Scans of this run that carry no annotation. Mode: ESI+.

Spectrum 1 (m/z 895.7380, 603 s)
       mz Rel. Int.
-------------------
 135.1191        28
 265.2537        45
 305.9804        37
 319.2233       100
 320.2268        32
 321.2435        22
 575.5022       173
 576.5095       101
 577.5207        94
 578.5202        67
 579.5340        29
 593.5139        26
 597.4823        24
 599.4970        29
 601.5203        65
 602.5207        40
 603.5346       148
 604.5367        54
 613.4839        47
 615.5205        23
 617.5124        46
 618.5177        30
 633.5823       114
 634.5843        59
 639.4979        33
 709.6179        34
 893.7250        69
 895.7361       999

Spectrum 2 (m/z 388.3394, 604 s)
       mz Rel. Int.
-------------------
  82.0710        28
  86.0977        98
  96.0828        30
 124.9997       209
 184.0735       999
 185.0766       117
 186.0807        30
 236.2367       226
 237.2416        53
 250.2542        66
 264.2696       215
 265.2780        59

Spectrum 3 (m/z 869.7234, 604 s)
       mz Rel. Int.
-------------------
 184.0731       103
 208.0004        40
 266.9986        27
 283.9975        65
 293.2115        34
 319.2277        51
 321.2350        38
 549.4849       244
 550.4891       127
 551.4955        46
 552.5082        34
 565.4895        29
 575.5034       102
 576.5114        44
 577.5202       195
 578.5206        48
 587.4557        30
 591.4985        50
 593.5038        31
 603.5372        71
 604.5946        36
 607.5618        27
 613.4870        42
 617.5170        33
 750.5709        32
 809.6469        49
 851.5715        29
 869.7245       999

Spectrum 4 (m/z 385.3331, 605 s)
       mz Rel. Int.
-------------------
  82.0670        42
  86.0974        85
  95.0865        46
 124.9993       191
 184.0733       999
 185.0783        43
 236.2372       346
 237.2382        86
 250.2509        31
 264.2679       341
 265.2711        40
 368.3940        39
 383.3181        40

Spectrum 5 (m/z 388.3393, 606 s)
       mz Rel. Int.
-------------------
  86.0975        89
 104.1078        54
 125.0001       156
 184.0738       999
 185.0767       108
 236.2374       205
 237.2396       133
 250.2542        67
 264.2670       190
 265.2707        90
 386.3053        35

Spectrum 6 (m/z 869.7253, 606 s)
       mz Rel. Int.
-------------------
 184.0719        88
 207.9993        50
 239.2349        32
 265.2532        44
 266.9943        37
 283.9983        66
 319.2240        48
 321.2357        35
 549.4897       275
 550.4930       138
 551.4985        62
 552.5028        32
 567.4990        30
 575.5021       125
 576.5027        41
 577.5195       157
 578.5200       102
 591.5016        52
 592.5026        40
 603.5403        90
 605.5446        33
 607.5665        44
 608.5641        29
 613.4743        45
 685.6062        37
 809.6472        47
 852.5812        35
 869.7209       999

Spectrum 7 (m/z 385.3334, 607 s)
       mz Rel. Int.
-------------------
  82.0676        26
  86.0993        63
 125.0001       135
 184.0736       999
 185.0723        42
 236.2367       374
 237.2416        54
 250.2525        80
 264.2701       288
 265.2722        35
 340.3598        21

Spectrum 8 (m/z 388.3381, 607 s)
       mz Rel. Int.
-------------------
 124.9998       185
 149.0231        40
 184.0728       999
 185.0746       160
 236.2355       271
 237.2406       130
 264.2712       303
 265.2713       135

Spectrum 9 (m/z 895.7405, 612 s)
       mz Rel. Int.
-------------------
 184.0723        33
 265.2546        29
 279.2335        20
 305.9815        30
 319.2250       117
 321.2403        46
 575.5039       170
 576.5054        51
 577.5172        73
 578.5255        53
 591.5026        24
 593.5049        22
 599.5060        20
 601.5201        48
 603.5339       125
 604.5344        37
 613.4768        61
 614.4907        27
 615.5053        27
 617.5092        40
 618.5205        30
 619.5241        22
 633.5797        74
 634.5852        29
 639.5000        45
 640.5019        21
 893.7272        54
 895.7361       999

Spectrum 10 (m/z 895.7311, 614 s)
       mz Rel. Int.
-------------------
 293.2113        29
 319.2252        70
 321.2379        33
 339.2917        19
 341.3049        16
 573.4922        15
 575.5040       115
 576.5056        81
 577.5165        56
 578.5209        45
 592.5070        27
 593.5039        22
 595.5250        14
 601.5222        31
 602.5209        22
 603.5308        93
 604.5377        36
 613.4822        56
 614.4821        24
 615.4805        17
 617.5028        19
 618.5192        30
 619.5323        20
 633.5756        49
 634.5872        16
 639.4977        40
 893.7310        39
 895.7369       999

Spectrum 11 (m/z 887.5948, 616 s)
       mz Rel. Int.
-------------------
 184.0738       102
 265.9888        53
 266.9943       221
 268.0025        41
 282.0046        56
 283.0175        25
 283.9987       999
 285.0013       223
 286.0023        49
 310.0127        65
 575.5029        49
 577.5216        80
 578.5185        30
 586.5927       120
 587.5970        46
 591.5048        68
 593.5128        26
 603.5360        26
 604.6013       187
 605.6027        80
 613.3372        34
 617.5077        44
 851.5762        52
 852.5808        35
 869.5867        47
 870.5868        27
 884.7398        29
 885.7130        71

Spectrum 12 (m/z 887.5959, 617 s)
       mz Rel. Int.
-------------------
 184.0742        96
 265.9896        65
 266.9953       168
 268.0011        60
 282.0036        51
 283.0191        24
 283.9979       999
 285.0006       189
 286.0033        28
 310.0128        41
 575.5057        51
 577.5215        93
 578.5234        28
 586.5969        97
 587.5983        56
 591.4968        61
 603.5293        29
 604.6045       176
 605.6071        95
 613.3419        21
 617.5122        39
 631.3574        20
 641.3716        32
 851.5705        34
 852.5756        38
 869.5808        23
 870.5840        25
 885.7094        72

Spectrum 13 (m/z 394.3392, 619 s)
       mz Rel. Int.
-------------------
  86.0979        34
 125.0003        97
 184.0734       999
 185.0753        58
 236.2370       331
 237.2415        51
 250.2537        69
 264.2688       324
 265.2710        57

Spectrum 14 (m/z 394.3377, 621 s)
       mz Rel. Int.
-------------------
  86.0980        64
 125.0006       157
 184.0733       999
 185.0764        56
 236.2372       340
 237.2410        55
 250.2540        72
 264.2687       327
 265.2724        53
 368.3918        23

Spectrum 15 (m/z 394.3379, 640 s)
       mz Rel. Int.
-------------------
  86.0975        64
 125.0001       135
 184.0358        26
 184.0736       999
 185.0762       119
 236.2374       381
 237.2431        95
 250.2537        67
 251.2536        29
 264.2683       285
 265.2727        68
 368.3911        23

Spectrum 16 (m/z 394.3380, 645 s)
       mz Rel. Int.
-------------------
  86.0974       118
 125.0011       105
 184.0724       999
 185.0775        91
 186.0838        44
 236.2374       411
 237.2381        61
 250.2522       137
 264.2702       309
 265.2736        88
 368.3876        37

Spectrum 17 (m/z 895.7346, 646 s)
       mz Rel. Int.
-------------------
 265.2475        24
 319.2239       125
 320.2278        31
 321.2413        27
 339.2942        27
 575.5040       190
 576.5026        43
 577.5143        87
 578.5162        58
 593.5084        24
 601.5155        77
 603.5336       139
 604.5421        35
 613.4726        58
 614.4469        22
 615.4913        27
 617.5142        60
 618.5195        51
 893.7022        38
 895.7349       999

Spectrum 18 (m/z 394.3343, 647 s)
       mz Rel. Int.
-------------------
  86.0969        74
 125.0005       107
 184.0734       999
 185.0752        70
 236.2368       389
 237.2405        61
 264.2677       350
 265.2708        80
 368.3889        43

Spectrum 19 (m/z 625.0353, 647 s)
       mz Rel. Int.
-------------------
 393.9707        20
 477.9892        37
 540.0063       103
 558.0166        33
 622.0289       999
 623.0322       170

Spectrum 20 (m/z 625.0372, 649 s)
       mz Rel. Int.
-------------------
 475.9934        21
 477.9901        39
 540.0065       105
 558.0167        37
 622.0295       999
 623.0323       175

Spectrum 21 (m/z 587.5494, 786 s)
       mz Rel. Int.
-------------------
 558.0154        23
 587.5490       999

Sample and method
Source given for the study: food metagenome
MS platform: maXis
Study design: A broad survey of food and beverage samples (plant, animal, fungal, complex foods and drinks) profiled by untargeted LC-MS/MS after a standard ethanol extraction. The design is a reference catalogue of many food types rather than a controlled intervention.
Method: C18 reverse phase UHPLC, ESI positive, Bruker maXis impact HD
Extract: ethanol-water (9:1)
Material: Rapeseed_oil
Food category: food_source_plant
Setting: liquid
Data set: GFOP - Food - Beverage - Data set 1
Tags: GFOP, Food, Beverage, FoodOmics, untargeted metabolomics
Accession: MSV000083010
